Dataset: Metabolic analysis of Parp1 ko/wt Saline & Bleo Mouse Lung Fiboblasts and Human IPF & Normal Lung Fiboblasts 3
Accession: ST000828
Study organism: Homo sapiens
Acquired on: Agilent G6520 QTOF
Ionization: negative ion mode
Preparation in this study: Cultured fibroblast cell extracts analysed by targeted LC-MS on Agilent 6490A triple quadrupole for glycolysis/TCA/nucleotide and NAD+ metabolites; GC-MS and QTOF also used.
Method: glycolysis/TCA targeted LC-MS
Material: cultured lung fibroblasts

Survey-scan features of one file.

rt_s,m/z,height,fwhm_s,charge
823,173.100,8.7e2,7,-
824,406.095,1.3e3,16,-
827,247.035,8.3e2,13,-
827,267.075,7.6e2,6,-
828,152.938,2.1e3,66,-
829,450.094,8.1e2,29,-
830,145.097,2.1e3,54,-
830,747.495,1.2e3,36,-
830,246.895,7.4e2,23,-
831,256.850,1.4e3,39,-
831,267.072,1.0e3,7,-
832,154.943,1.3e3,48,-
833,176.040,8.9e2,15,-
833,262.929,7.5e2,27,-
834,280.974,1.1e3,14,-
834,285.097,8.9e2,19,-
834,581.955,8.3e2,53,-
835,436.076,1.1e3,26,-
835,419.062,8.7e2,35,-
835,246.898,8.6e2,43,-
835,238.884,7.7e2,22,-
836,719.464,3.1e3,40,1
836,723.494,2.9e3,49,1
836,193.044,9.7e2,8,-
836,150.885,7.3e2,31,-
837,227.200,1.0e3,35,-
837,200.888,9.5e2,27,-
838,258.847,1.2e3,41,-
838,725.510,9.4e2,60,-
839,721.478,2.7e3,40,1
839,198.892,1.2e3,45,-
840,363.072,9.4e2,27,-
842,333.058,1.5e3,13,-
842,171.136,1.0e3,15,-
842,247.038,1.0e3,13,-
844,141.124,1.0e3,20,-
844,261.059,9.4e2,26,-
845,121.031,8.2e2,33,-
846,200.890,9.0e2,18,-
847,698.481,1.0e3,30,-
847,304.935,9.2e2,6,-
848,204.004,1.6e3,12,-
848,152.883,7.2e2,41,-
849,168.027,2.4e3,15,-
849,1031.015,1.4e3,75,-
849,204.003,1.2e3,8,-
849,225.995,1.0e3,13,-
850,284.267,1.4e3,117,-
850,188.938,7.5e2,44,-
852,696.467,2.5e3,31,-
853,171.138,7.8e2,4,-
854,172.957,2.1e3,49,-
854,393.082,9.1e2,22,-
856,232.923,9.1e2,26,-
856,150.887,8.4e2,8,-
856,299.003,7.9e2,9,-
856,200.887,7.5e2,14,-
857,111.017,1.8e3,15,-
857,701.506,9.1e2,53,-
858,697.477,2.2e3,57,-
858,699.494,2.0e3,60,-
858,453.103,8.3e2,11,-
858,204.969,7.6e2,6,-
859,285.101,8.0e2,32,-
860,251.966,9.0e2,8,-
860,693.448,8.7e2,30,1
861,269.928,2.0e3,15,-
861,329.884,9.7e2,5,-
861,755.982,9.6e2,28,-
862,194.004,1.3e3,18,-
862,271.925,1.2e3,12,-
862,136.891,9.6e2,24,-
862,446.930,9.4e2,13,-
863,543.985,1.1e3,10,-
863,259.976,1.0e3,14,-
863,700.498,9.2e2,60,-
863,271.977,8.8e2,11,-
864,213.968,2.6e3,18,-
864,390.970,1.0e3,9,-
864,130.086,7.6e2,23,-
865,565.970,1.5e3,12,-
865,366.990,7.4e2,11,-
866,71.014,3.0e3,15,-
866,663.031,2.9e3,11,-
866,388.971,2.6e3,14,-
866,508.013,2.4e3,11,-
866,840.031,1.3e3,9,-
866,685.013,1.1e3,10,-
866,193.053,8.1e2,17,-
867,641.050,3.0e3,9,-
867,124.014,1.3e3,16,-
867,818.050,9.4e2,9,-
868,347.003,2.2e3,9,-
868,247.947,9.2e2,16,-
868,982.312,8.3e2,6,-
868,572.112,8.0e2,19,-
869,322.040,1.8e3,13,-
869,303.022,1.2e3,9,-
869,620.134,1.1e3,10,-
869,523.071,1.0e3,15,-
869,171.137,8.2e2,18,-
869,261.060,7.4e2,24,-
870,642.117,1.4e3,9,-
870,171.101,9.4e2,39,-
870,828.499,9.2e2,14,-
870,300.057,9.0e2,10,-
870,428.026,7.7e2,13,-
871,171.099,1.1e3,33,-
872,271.929,1.0e3,6,-
873,677.046,9.7e2,5,-
873,856.980,8.4e2,50,-
874,478.068,1.7e3,9,-
874,522.026,1.3e3,6,-
874,778.479,7.3e2,12,1
875,500.046,2.8e3,7,1
875,402.985,1.4e3,9,-
875,456.084,1.3e3,8,-
877,536.043,1.7e3,10,-
877,691.063,7.7e2,9,-
878,514.062,3.4e3,10,1
878,492.080,1.6e3,11,-
878,727.056,9.9e2,8,-
878,656.131,8.3e2,9,-
878,705.078,7.7e2,14,-
880,250.028,2.6e3,19,-
880,353.035,1.6e3,13,-
880,958.511,1.2e3,48,-
880,208.020,1.2e3,15,-
880,669.447,8.7e2,34,-
880,540.046,8.1e2,11,-
881,419.000,9.0e2,14,-
882,250.030,3.2e3,14,-
882,331.053,1.9e3,10,-
882,362.049,1.1e3,22,-
883,375.017,1.6e3,15,-
883,608.017,1.3e3,16,-
883,506.097,1.0e3,10,-
884,814.481,1.6e3,16,1
884,719.097,1.3e3,12,-
884,741.073,1.1e3,11,-
884,1005.968,8.6e2,29,-
884,176.045,8.0e2,14,-
885,550.059,2.5e3,13,-
885,208.018,1.5e3,14,-
885,298.999,8.4e2,6,-
887,227.984,2.3e3,21,-
887,417.001,2.2e3,19,1
887,816.493,8.4e2,18,1
887,644.432,8.2e2,7,-
888,273.989,8.2e2,8,-
888,181.007,7.3e2,16,-
889,121.030,8.5e2,23,-
889,265.981,7.2e2,7,-
890,223.019,8.3e2,19,-
891,644.437,1.1e3,22,-
891,193.052,7.3e2,33,-
892,111.009,7.7e2,17,-
892,727.453,7.5e2,18,-
893,228.991,1.9e3,10,-
893,283.944,1.4e3,18,-
893,171.136,1.1e3,80,-
893,285.943,9.0e2,11,-
894,643.433,2.1e3,24,-
894,703.409,1.3e3,17,-
894,329.101,1.0e3,13,-
894,191.018,8.2e2,5,-
894,211.972,8.1e2,13,-
894,305.022,7.5e2,8,-
895,617.417,1.8e3,19,1
895,561.485,9.7e2,9,1
895,705.422,9.6e2,10,-
895,145.098,8.3e2,18,-
896,559.470,1.1e3,13,-
896,208.986,1.1e3,7,-
896,1005.964,8.1e2,16,-
896,649.471,7.7e2,27,-
896,285.102,7.5e2,16,-
896,142.047,7.5e2,12,-
898,112.987,1.2e3,43,-
898,189.991,1.2e3,8,-
898,351.091,1.0e3,16,-
898,161.064,8.0e2,15,-
898,191.020,7.6e2,29,-
898,116.072,7.6e2,18,-
899,249.034,1.7e3,8,1
899,210.983,8.3e2,18,-
901,189.988,1.0e3,22,-
902,409.050,1.1e3,14,-
902,118.970,1.1e3,14,-
902,167.026,1.1e3,19,-
903,903.459,2.0e3,24,2
903,181.003,7.5e2,13,-
904,699.493,8.9e2,19,-
906,904.466,1.2e3,20,-
907,220.033,2.5e3,18,-
907,244.060,1.2e3,19,-
907,227.993,9.3e2,9,-
908,182.057,2.4e3,13,-
908,220.030,2.3e3,18,-
908,122.984,2.1e3,18,-
908,253.215,8.0e2,41,-
909,96.969,3.1e3,16,-
909,256.236,1.8e3,148,-
909,278.045,1.2e3,13,-
911,78.959,2.6e3,18,-
911,967.519,7.9e2,35,-
912,176.045,8.1e2,10,-
912,420.066,7.3e2,16,-
913,171.101,8.7e2,43,-
913,180.944,8.1e2,7,-
914,249.034,1.6e3,6,-
914,984.003,1.2e3,22,-
914,227.203,9.2e2,9,-
914,305.021,7.4e2,26,-
915,154.940,1.5e3,17,-
915,1005.970,1.0e3,93,-
916,129.022,8.5e2,21,-
917,94.924,1.1e3,42,-
917,118.966,8.7e2,25,-
917,115.003,8.6e2,32,-
917,958.521,7.8e2,7,-
918,176.983,2.0e3,55,-
918,968.003,1.2e3,184,-
918,911.458,1.1e3,22,2
918,755.984,1.0e3,86,-
919,142.018,9.1e2,6,-
919,285.099,8.1e2,28,-
920,228.993,1.7e3,20,-
921,116.969,2.3e3,48,-
923,232.924,1.1e3,23,-
925,92.928,1.7e3,44,-
925,919.454,1.1e3,18,-
926,605.995,1.6e3,33,-
926,984.002,1.2e3,8,-
927,674.488,7.7e2,21,-
927,299.003,7.6e2,53,-
928,208.934,1.4e3,19,-
928,261.059,1.0e3,32,-
928,129.019,9.9e2,15,-
929,241.216,1.6e3,87,-
930,249.031,1.4e3,46,-
930,152.001,9.4e2,5,-
930,191.017,8.3e2,12,-
931,919.956,9.8e2,19,2
932,218.029,1.7e3,4,-
932,192.959,7.4e2,12,-
934,152.003,7.9e2,6,-
937,281.248,1.2e3,273,-
937,217.078,9.4e2,6,-
937,362.967,7.6e2,15,-
937,129.024,7.5e2,16,-
937,309.043,7.5e2,18,-
938,223.021,7.3e2,6,-
939,255.073,1.3e3,17,-
939,624.021,1.2e3,11,-
939,555.919,8.9e2,9,-
940,608.050,1.5e3,11,1
940,237.988,1.1e3,16,-
940,320.986,1.1e3,11,-
940,378.943,1.1e3,15,-
940,786.000,1.0e3,11,-
940,539.944,9.6e2,13,-
940,392.917,8.2e2,14,-
941,481.985,3.1e3,12,-
941,142.018,1.7e3,23,-
941,177.967,1.3e3,15,-
941,497.960,1.3e3,9,-
941,241.959,1.2e3,11,-
941,644.981,1.1e3,9,-
941,388.118,1.1e3,15,-
941,257.978,1.0e3,17,-
941,257.930,8.8e2,17,-
942,199.967,3.2e3,20,-
942,460.003,3.0e3,10,-
942,289.119,2.4e3,10,-
942,466.011,2.4e3,11,-
942,185.056,2.4e3,11,-
942,360.969,1.8e3,17,-
942,323.075,1.6e3,16,-
942,623.003,1.6e3,10,-
942,219.975,1.4e3,9,-
942,607.028,1.4e3,8,-
942,378.937,1.1e3,11,-
942,135.028,1.0e3,9,-
942,644.988,1.0e3,12,-
942,310.100,8.8e2,8,-
942,660.957,7.8e2,9,-
942,483.001,7.5e2,14,-
943,161.993,2.2e3,16,-
943,241.055,1.4e3,5,-
943,467.034,1.2e3,17,-
943,409.097,8.2e2,16,-
943,366.068,8.0e2,10,-
943,334.075,7.8e2,9,-
943,629.010,7.3e2,7,-
944,296.086,8.6e2,11,-
945,376.944,2.3e3,17,-
945,225.048,1.2e3,11,-
946,215.941,1.7e3,20,-
946,321.091,9.0e2,12,-
947,326.084,7.3e2,6,-
948,342.072,7.2e2,15,-
950,862.406,7.8e2,11,-
951,304.114,2.1e3,14,-
953,282.066,8.0e2,8,-
953,210.928,7.4e2,5,-
955,861.737,9.0e2,10,3
956,145.014,2.8e3,88,-
956,228.993,1.2e3,26,-
956,171.042,1.1e3,5,-
957,253.216,1.1e3,16,-
957,129.019,8.1e2,19,-
958,960.009,2.5e3,9,1
958,908.051,2.0e3,609,-
958,1031.015,1.5e3,108,-
958,959.521,9.5e2,30,1
958,623.350,9.1e2,14,-
958,171.098,8.8e2,12,-
958,162.040,8.6e2,11,-
959,157.122,2.0e3,240,-
960,960.003,2.6e3,25,1
960,621.333,1.2e3,10,-
960,454.091,9.1e2,22,-
960,136.892,8.5e2,45,-
960,960.514,7.5e2,27,2
961,646.451,2.4e3,23,-
961,674.485,1.2e3,7,-
961,984.008,1.2e3,42,-
961,454.086,1.1e3,21,-
961,623.345,1.1e3,8,-
961,171.137,9.5e2,25,-
961,595.318,8.7e2,12,-
962,239.034,2.4e3,14,-
962,721.479,1.1e3,21,-
962,284.267,1.1e3,151,-
962,699.495,1.1e3,29,-
962,719.460,8.9e2,16,-
962,129.091,7.5e2,35,-
963,671.464,1.9e3,27,-
963,695.462,1.6e3,25,1
963,210.926,7.8e2,7,-
964,249.036,1.8e3,23,-
964,725.512,7.5e2,16,-
965,232.923,1.7e3,25,-
965,648.466,1.5e3,26,-
965,92.928,1.1e3,30,-
965,284.265,9.1e2,11,-
967,672.468,8.6e2,24,-
967,697.474,7.4e2,20,-
968,673.479,2.9e3,29,1
968,134.894,2.4e3,37,-
968,723.494,1.2e3,26,-
968,261.059,9.9e2,18,-
969,241.216,1.6e3,120,-
969,437.262,8.8e2,10,-
969,560.137,8.3e2,12,-
970,619.432,1.5e3,25,-
970,208.934,1.3e3,32,-
970,281.250,8.5e2,8,-
972,210.929,9.2e2,12,-
972,285.099,9.1e2,48,-
973,409.234,2.0e3,11,1
973,459.948,1.0e3,25,-
973,193.054,9.8e2,55,-
974,121.031,9.5e2,11,-
974,581.951,8.0e2,13,-
974,305.023,7.7e2,11,-
974,402.991,7.5e2,12,-
974,856.984,7.4e2,16,-
974,456.085,7.3e2,13,-
975,1062.017,2.1e3,114,-
975,959.990,1.6e3,18,1
975,857.973,1.3e3,205,-
976,143.103,9.9e2,19,-
976,487.282,8.8e2,5,-
976,477.923,7.6e2,14,-
977,469.078,1.0e3,20,-
977,461.944,9.6e2,33,-
978,485.047,7.4e2,22,-
979,256.237,1.5e3,11,-
979,630.275,7.3e2,6,-
980,273.091,3.0e3,19,-
980,388.009,2.0e3,23,-
980,248.076,1.3e3,15,-
980,659.121,1.2e3,15,-
980,155.082,9.1e2,22,-
981,228.098,3.2e3,18,-
981,198.086,9.0e2,15,-
982,254.077,2.7e3,23,-
982,679.104,1.6e3,20,1
982,753.035,1.0e3,22,-
983,964.204,1.1e3,13,-
983,153.066,1.1e3,17,-
983,308.229,9.4e2,6,-
983,1034.090,8.7e2,10,-
984,254.076,3.3e3,14,1
984,1002.161,2.1e3,15,1
984,658.125,1.9e3,18,-
984,986.188,1.2e3,12,1
984,654.116,1.1e3,17,-
